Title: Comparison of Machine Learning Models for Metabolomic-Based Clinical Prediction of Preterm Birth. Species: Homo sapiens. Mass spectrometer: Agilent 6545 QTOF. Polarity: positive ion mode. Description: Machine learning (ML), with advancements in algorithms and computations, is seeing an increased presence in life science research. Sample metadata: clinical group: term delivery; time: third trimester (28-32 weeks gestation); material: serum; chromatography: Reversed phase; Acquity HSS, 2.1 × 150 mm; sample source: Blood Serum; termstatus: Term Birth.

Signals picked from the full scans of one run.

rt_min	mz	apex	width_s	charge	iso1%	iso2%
0.98	338.050	7.5e3	7	-	-	-
0.99	140.068	1.5e4	13	-	-	-
1.00	280.092	1.9e5	7	1	5	1
1.00	162.113	2.0e5	9	1	4	-
1.00	229.155	2.0e4	6	1	8	-
1.01	146.117	5.5e3	11	1	7	-
1.02	258.110	1.4e5	10	1	5	1
1.03	144.103	6.9e5	9	1	6	-
1.03	118.123	1.8e4	9	1	4	-
1.03	215.070	5.0e3	6	-	-	-
1.03	189.074	9.8e4	9	1	4	-
1.03	118.086	6.2e4	11	1	4	-
1.04	130.086	8.4e3	9	1	6	-
1.09	114.066	6.8e4	11	1	3	-
1.10	116.071	3.6e4	10	1	4	-
1.10	132.077	3.2e4	10	-	-	-
1.14	132.102	2.4e4	8	-	-	-
1.17	259.025	5.4e3	8	1	7	28
1.21	112.028	5.0e4	6	1	2	-
1.24	189.074	2.3e5	2	1	4	1
1.25	160.133	5.5e3	4	1	11	-
1.26	118.086	3.4e5	4	1	4	-
1.26	72.081	4.0e4	4	1	3	-
1.26	192.159	5.8e4	3	1	6	1
1.26	130.086	3.0e4	4	1	4	-
1.26	280.138	2.8e4	3	1	8	3
1.26	186.087	7.8e3	3	1	8	7
1.26	174.149	5.3e3	5	1	10	-
1.26	175.108	4.8e3	4	-	-	-
1.27	202.181	7.1e5	4	1	11	-
1.27	158.154	3.8e5	5	1	6	-
1.27	182.082	2.5e5	3	1	6	-
1.27	150.058	1.2e5	3	1	4	3
1.27	169.035	6.9e4	4	1	4	-
1.27	137.045	6.5e4	3	1	3	1
1.27	136.075	5.6e4	3	1	6	-
1.27	165.054	3.5e4	3	1	7	-
1.27	133.031	2.5e4	3	1	4	3
1.27	102.127	2.2e4	4	1	6	-
1.27	130.050	1.9e4	4	1	5	-
1.27	123.044	1.6e4	3	1	6	-
1.27	173.091	1.1e4	5	-	-	-
1.27	262.128	1.0e4	3	1	11	-
1.27	119.049	8.5e3	3	1	7	-
1.27	231.084	7.1e3	8	-	-	-
1.27	113.107	6.5e3	3	1	6	-
1.27	146.081	6.5e3	3	-	-	-
1.27	147.043	6.3e3	3	1	10	-
1.27	198.074	5.6e3	8	1	12	-
1.27	91.054	5.5e3	3	1	7	-
1.27	95.049	5.0e3	3	1	7	-
1.27	121.051	1.4e5	4	1	4	-
1.27	229.154	1.4e4	5	1	8	-
1.27	213.123	6.5e3	5	1	11	-
1.27	215.016	5.8e3	4	-	-	-
1.27	159.028	5.8e3	8	-	-	-
1.28	291.104	7.2e3	4	1	9	-
1.28	216.159	6.4e3	5	1	11	-
1.29	294.154	1.2e4	4	1	11	-
1.30	129.052	5.3e3	6	-	-	-
1.30	174.122	4.9e3	5	-	-	-
1.30	276.216	4.7e3	5	1	13	-
1.32	187.057	8.8e3	6	1	7	-
1.36	156.138	1.9e4	9	-	-	-
1.37	86.097	1.1e5	8	1	7	-
1.37	133.105	4.3e4	8	1	6	-
1.42	171.063	1.1e5	14	1	3	-
1.48	157.047	1.7e4	4	-	-	-
1.48	245.099	8.6e3	8	1	10	-
1.48	133.033	6.4e3	5	-	-	-
1.49	112.028	2.2e4	14	-	-	-
1.49	86.517	6.1e3	9	-	-	-
1.51	215.053	4.7e3	5	-	-	-
1.52	173.079	6.3e4	5	1	4	1
1.53	294.154	1.7e4	10	1	9	-
1.53	291.069	1.2e4	5	1	8	-
1.53	276.143	5.9e3	10	1	12	-
1.56	280.091	4.7e3	9	-	-	-
1.56	86.097	1.8e5	7	-	-	-
1.57	132.102	1.5e6	8	1	6	-
1.57	176.066	7.8e3	7	1	7	-
1.57	316.136	5.0e3	6	1	11	-
1.57	154.084	4.8e3	4	-	-	-
1.58	87.100	9.1e3	7	-	-	-
1.59	261.094	8.1e3	7	-	-	-
1.64	212.089	1.9e4	5	1	7	-
1.64	203.008	1.1e4	5	1	4	-
1.64	320.157	7.1e3	6	1	13	-
1.65	175.048	1.9e4	5	-	-	-
1.67	245.100	5.3e4	14	1	7	-
1.67	229.154	9.0e3	7	1	10	-
1.70	203.089	6.5e3	6	1	6	-
1.71	112.028	1.8e4	29	-	-	-
1.71	153.066	4.7e3	7	-	-	-
1.72	185.079	9.0e3	6	-	-	-
1.73	177.007	9.5e3	57	-	-	-
1.74	228.084	1.2e4	6	1	8	-
1.76	168.063	7.2e3	7	-	-	-
1.76	215.053	2.2e4	6	-	-	-
1.77	213.073	5.8e3	7	1	10	-
1.78	157.083	4.7e3	6	-	-	-
1.79	149.019	1.1e4	7	-	-	-
1.80	113.963	5.0e3	111	-	-	-
1.81	154.047	2.5e4	6	-	-	-
1.81	86.517	7.5e3	53	-	-	-
1.84	203.139	1.5e4	6	1	8	-
1.85	173.079	2.2e5	6	1	4	-
1.91	118.086	9.9e3	11	-	-	-
1.95	140.068	4.4e4	10	1	4	-
1.97	191.029	7.9e3	8	-	-	-
1.98	185.079	8.3e4	7	1	4	1
1.99	169.048	4.4e4	8	1	4	-
2.01	289.089	5.6e3	8	-	-	-
2.02	212.089	2.4e4	6	1	7	-
2.02	247.072	6.5e3	6	1	7	-
2.08	245.100	4.0e4	8	1	6	1
2.08	100.112	1.0e4	5	1	6	-
2.10	199.058	5.9e3	8	1	10	-
2.14	198.074	5.6e3	7	-	-	-
2.18	191.079	4.6e3	8	-	-	-
2.20	231.084	6.7e3	8	-	-	-
2.23	189.103	1.4e5	8	1	8	-
2.23	161.018	6.0e3	7	1	5	-
2.32	143.067	5.5e3	6	1	6	-
2.39	186.112	3.1e4	4	1	5	-
2.41	245.100	7.1e4	9	1	6	-
2.46	194.079	7.7e4	15	-	-	-
2.46	157.084	8.1e3	6	1	6	-
2.46	209.092	5.6e3	7	-	-	-
2.48	305.147	2.3e4	14	1	10	-
2.48	138.091	4.8e3	6	1	7	-
2.49	187.094	1.5e4	6	1	6	-
2.51	323.157	1.8e4	9	-	-	-
2.56	166.087	1.5e6	8	1	10	-
2.56	210.050	4.9e3	7	-	-	-
2.57	120.081	9.3e5	8	1	7	-
2.57	103.054	8.6e4	7	1	5	-
2.57	149.059	7.3e3	7	-	-	-
2.57	95.049	7.1e3	7	-	-	-
2.57	107.049	6.9e3	7	1	8	-
2.57	131.049	6.9e3	7	1	10	-
2.57	188.068	6.5e3	6	1	14	-
2.66	100.076	1.2e5	6	1	3	-
2.66	122.058	5.1e4	6	1	4	-
2.66	227.089	5.0e3	11	-	-	-
2.69	213.073	3.4e4	8	-	-	-
2.70	132.102	3.5e4	7	-	-	-
2.71	154.084	2.1e5	7	1	4	-
2.73	192.063	7.5e3	7	-	-	-
2.79	183.063	5.2e4	5	1	5	-
2.82	168.063	5.2e3	5	-	-	-
2.85	201.110	1.4e5	4	1	5	1
2.85	202.144	1.4e4	4	1	8	-
2.85	321.141	5.3e3	6	1	14	-
2.89	201.073	2.2e4	4	1	5	-
2.89	100.076	6.9e3	5	-	-	-
2.89	229.070	9.3e3	5	1	8	-
2.89	89.507	6.5e3	51	-	-	-
2.95	184.170	2.0e4	4	1	9	-
2.96	217.105	4.3e5	4	1	6	1
2.96	157.084	1.4e5	4	1	4	-
2.97	195.123	5.1e3	4	1	8	-
2.98	239.139	8.8e3	6	1	13	-
3.01	171.063	6.9e3	4	1	6	-
3.02	187.094	2.0e4	4	1	5	-
3.02	185.042	6.2e3	4	-	-	-
3.05	232.154	4.7e3	4	1	11	-
3.06	168.063	6.9e3	5	1	7	-
3.08	271.041	2.0e4	2	1	6	-
3.08	170.118	1.0e4	3	1	10	-
3.08	268.115	6.8e3	4	1	10	-
3.08	140.068	4.7e3	9	-	-	-
3.09	181.072	1.0e5	3	1	4	3
3.09	130.527	4.9e3	4	-	-	-
3.09	431.226	3.3e4	3	-	-	-
3.10	432.224	5.4e3	4	-	-	-
3.10	301.125	2.1e4	4	1	10	-
3.13	201.110	3.6e5	4	1	6	-
3.13	197.079	1.4e4	4	1	8	-
3.14	231.171	9.7e4	3	1	8	1
3.16	157.084	2.2e5	5	1	4	-
3.18	185.042	8.3e3	6	1	7	-
3.19	319.162	5.9e3	16	-	-	-
3.19	213.073	5.8e3	4	1	9	-
3.20	258.206	4.7e3	5	1	14	-
3.21	207.110	5.2e4	3	1	7	-
3.21	302.196	2.2e4	3	1	10	-
3.21	376.232	5.4e3	3	1	16	-
3.22	223.058	2.2e4	3	1	7	-
3.25	239.139	1.3e4	4	1	10	-
3.25	261.121	5.9e3	14	1	10	-
3.26	305.147	4.2e4	10	1	10	-
3.27	187.094	1.1e5	3	1	4	1
3.27	404.215	1.1e4	3	1	15	-
3.27	169.083	6.5e3	3	1	6	-
3.27	140.143	5.4e3	4	1	10	-
3.29	229.068	4.2e4	4	1	6	1
3.30	332.206	5.6e3	3	1	13	-
3.31	61.007	9.6e3	51	-	-	-
3.31	199.094	5.9e3	4	1	9	-
3.31	258.169	5.8e3	3	1	10	-
3.33	243.083	6.2e3	5	1	10	-
3.35	323.157	4.8e3	12	1	14	-
3.35	185.079	9.7e3	4	1	7	-
3.35	542.294	5.9e3	3	1	22	-
3.36	207.060	4.8e3	3	1	9	-
3.38	224.090	1.5e5	3	1	6	1
3.38	197.079	3.9e4	3	1	4	-
3.38	243.183	1.2e4	3	2	27	-
3.40	223.108	2.8e4	3	-	-	-
3.40	303.141	2.2e4	3	1	10	-
3.40	120.081	4.8e3	4	1	9	-
3.41	261.131	1.2e5	3	1	7	-
3.41	293.147	6.9e3	5	1	15	-
3.42	135.101	6.4e3	3	1	5	-
3.43	157.084	5.7e5	3	1	5	-
3.43	181.072	1.0e4	3	-	-	-
3.43	183.063	7.8e3	4	1	7	-
3.44	416.216	1.3e5	12	-	-	-
3.44	263.137	3.4e4	3	1	7	-
3.46	221.170	6.8e3	4	2	28	-
3.47	188.071	1.0e6	4	1	11	1
3.47	205.098	9.4e5	4	1	12	1
3.47	434.226	1.1e5	5	1	15	1
3.47	146.060	3.8e4	3	1	5	-
3.47	144.081	2.8e4	3	1	7	-
3.47	118.065	2.6e4	3	1	6	-
3.47	159.092	2.4e4	3	1	8	-
3.47	132.081	1.8e4	3	1	8	-
3.47	227.081	1.6e4	3	1	10	-
3.47	409.187	1.2e4	2	1	16	-
3.47	170.060	9.9e3	3	1	10	-
3.47	394.233	9.1e3	4	1	16	-
3.47	390.199	5.9e3	8	1	14	-
3.49	223.057	4.8e3	4	-	-	-
3.50	305.157	1.9e5	3	1	8	1
3.50	219.110	9.0e3	4	1	9	-
3.51	417.218	2.0e4	12	-	-	-
3.51	183.099	5.2e3	4	1	8	-
3.53	231.121	2.4e4	3	1	5	-
3.53	372.188	7.6e3	17	-	-	-
3.53	281.113	5.3e3	3	1	14	-
3.53	236.128	4.8e3	3	1	14	-
3.54	217.097	2.1e4	3	1	9	-
3.54	445.241	7.2e3	4	1	19	-
3.54	506.246	6.9e3	4	1	19	4
3.54	199.157	5.2e3	3	2	24	-
3.56	432.209	9.2e3	6	-	-	-
3.56	404.214	5.2e3	7	-	-	-
3.56	144.174	5.2e3	4	1	10	-
3.57	175.034	5.1e4	3	1	4	-
3.57	305.096	7.2e3	3	1	10	-
3.57	105.525	6.7e3	4	-	-	-
3.57	327.078	6.6e3	2	1	9	-
3.58	261.143	1.2e4	3	1	8	-
3.58	261.123	1.0e4	3	1	10	-
3.58	227.089	8.5e4	4	1	6	-
3.59	151.032	4.5e4	3	1	5	2
3.59	241.155	4.2e4	3	1	8	1
3.59	542.294	9.3e3	3	-	-	-
3.59	251.175	2.3e4	3	1	9	-
3.59	300.216	1.4e4	3	1	10	-
3.59	319.162	5.0e3	9	-	-	-
3.61	418.228	6.0e3	9	1	18	-
3.61	201.110	2.3e4	6	1	6	-
3.61	154.084	5.2e3	3	1	6	-
3.62	181.084	1.2e4	3	-	-	-
3.62	219.110	5.7e3	3	1	10	-
3.63	239.089	7.0e3	3	1	8	-
3.63	183.063	6.8e3	3	1	8	-
3.63	199.094	5.0e3	4	1	9	-
3.63	478.251	4.9e3	4	-	-	-
3.67	114.092	3.1e5	3	1	4	-
3.67	379.194	2.1e5	3	1	12	1
3.67	136.074	8.8e4	3	1	4	-
3.70	277.153	1.5e5	3	1	10	1
3.70	255.170	7.7e3	3	-	-	-
3.71	256.190	1.3e4	3	1	11	-
3.72	305.157	4.9e4	3	1	7	-
3.72	213.110	1.2e4	3	1	7	-
3.73	231.120	9.7e3	3	1	7	-
3.73	141.091	2.8e4	3	1	6	-
3.73	95.086	5.6e3	3	-	-	-
3.74	123.080	8.8e3	4	1	7	-
3.74	227.089	6.2e4	3	1	6	-
3.75	416.215	2.4e4	6	1	16	-
3.75	653.362	4.8e3	3	-	-	-
3.77	374.205	7.0e4	3	1	12	1
3.77	225.110	5.1e3	10	-	-	-
3.78	261.121	9.4e4	3	1	8	-
3.79	233.126	8.0e3	3	1	9	-
3.79	343.031	7.5e3	3	1	7	-
3.79	190.084	4.9e3	3	1	11	-
3.82	545.294	1.9e4	7	1	18	3
3.82	430.230	1.4e4	13	-	-	-
3.83	196.040	5.4e3	3	1	7	-
3.83	453.245	2.8e4	3	2	42	-
3.83	271.115	6.5e3	5	-	-	-
3.84	528.286	2.0e4	9	-	-	-
3.84	179.068	8.3e3	4	1	8	-
3.84	130.159	7.1e4	3	1	5	-
3.85	239.089	1.2e4	4	1	9	-
3.85	483.256	5.3e3	14	1	23	-
3.85	527.284	9.6e4	10	-	-	-
3.85	247.144	8.2e3	3	1	14	-
3.85	246.170	6.6e3	3	1	12	-
3.86	275.146	2.7e4	4	1	8	-
3.86	209.078	2.1e4	3	1	6	-
3.86	211.094	1.3e4	4	1	7	-
3.89	202.180	8.2e4	3	1	7	-
3.90	253.155	5.2e3	3	1	12	-
3.90	212.128	3.0e4	5	1	8	-
3.93	201.110	3.7e4	3	1	6	-
3.93	175.034	8.3e3	8	-	-	-
3.94	374.204	1.5e4	3	1	13	-
3.94	246.169	7.0e3	3	1	12	-
3.94	316.212	2.1e5	3	1	13	1
3.95	234.111	4.1e5	6	1	9	1
3.95	289.125	4.7e3	4	1	11	-
3.95	122.059	5.9e3	3	1	8	-
3.96	349.183	4.3e4	3	1	9	2
3.96	277.152	3.8e4	3	1	9	1
3.97	404.215	5.5e3	7	1	15	-
3.98	515.283	1.1e4	6	1	18	-
3.98	291.168	8.8e3	3	1	12	-
3.99	261.121	6.5e4	3	1	8	-
3.99	223.094	7.5e3	7	1	8	-
3.99	589.319	6.0e3	19	1	23	4
3.99	217.097	4.7e4	3	1	8	1
3.99	144.081	1.7e4	3	1	9	-
4.00	195.088	4.1e4	3	1	6	-
4.01	656.362	1.8e4	14	1	25	-
4.03	245.135	1.5e4	4	1	8	-
4.04	154.123	3.3e4	3	1	6	-
4.04	700.388	6.1e3	15	-	-	-
4.05	275.146	3.0e4	3	1	7	-
4.05	156.081	2.7e4	4	1	12	-
4.05	197.078	1.6e4	3	1	6	-
4.07	272.186	1.8e5	3	1	10	1
4.07	485.273	6.2e4	3	1	18	2
4.07	639.355	1.9e4	12	-	-	-
4.07	195.098	1.1e4	3	-	-	-
4.08	242.175	1.9e4	3	1	11	-
4.08	185.079	5.8e3	4	1	8	-
4.09	182.079	2.0e4	5	1	5	-
4.09	541.299	1.3e4	18	1	21	-
4.10	388.221	1.3e5	3	1	15	-
4.10	366.238	7.1e3	3	1	19	-
4.10	213.110	2.3e5	5	1	6	-
4.10	211.094	9.3e3	7	1	8	-
4.11	638.352	7.1e4	12	-	-	-
4.11	171.099	2.5e4	5	1	5	-
4.11	319.172	1.9e4	4	1	9	2
4.12	640.361	5.0e3	9	1	20	-
4.12	317.206	1.5e4	3	1	11	-
4.16	393.209	4.2e4	3	1	11	2
4.16	344.194	7.8e3	7	1	15	-
4.17	245.186	1.1e4	3	1	12	-
4.18	388.221	2.5e5	3	1	18	1
4.18	287.100	4.3e4	3	1	9	1
4.18	265.119	2.3e4	3	1	9	-
4.18	366.238	1.8e4	3	1	15	-
4.18	753.450	6.5e3	2	1	28	6
4.20	539.269	8.5e3	3	2	50	-
4.21	811.456	7.3e3	10	1	29	-
4.21	626.351	5.8e3	17	1	25	6
4.22	215.126	8.6e5	6	1	8	1
4.22	277.096	1.9e4	5	1	7	-
4.22	116.049	6.8e3	6	-	-	-
4.23	596.341	4.1e4	4	1	22	-
4.23	749.420	5.7e4	12	1	35	-
4.23	239.125	2.0e4	3	1	8	-
4.23	175.034	5.9e3	8	1	5	-
4.25	603.791	3.7e4	3	2	55	-
4.25	767.430	2.5e4	9	1	29	5
4.25	402.235	8.8e3	3	1	16	-
4.26	510.758	1.6e4	3	2	49	-
4.26	652.367	1.1e4	16	1	28	-
4.27	675.817	1.9e4	3	2	63	-
4.27	632.301	7.7e3	3	2	59	-
4.29	289.162	2.9e4	5	1	8	-
4.30	319.173	9.1e4	3	1	8	1
4.31	256.190	6.5e3	3	1	13	-
4.31	238.180	5.2e3	3	1	14	-
4.32	596.341	4.9e4	4	1	22	3
4.32	234.110	2.2e4	3	1	8	-
4.32	363.198	1.1e4	4	1	12	-
4.32	237.109	1.0e4	7	1	8	-
4.32	437.235	3.2e4	3	1	13	3
4.34	174.068	7.6e3	3	1	10	27
4.35	878.498	1.3e4	11	1	39	-
4.35	733.331	2.8e4	3	2	67	-
4.35	156.081	2.6e4	4	1	10	-
4.37	860.489	3.5e4	10	1	39	10
4.37	763.435	8.7e3	14	1	36	-
4.37	196.094	7.0e3	4	1	9	-
4.39	303.141	5.5e3	6	1	10	6
4.40	499.289	1.6e5	10	1	21	2
4.42	402.236	1.2e4	3	1	17	-
4.42	477.306	8.6e3	8	-	-	-
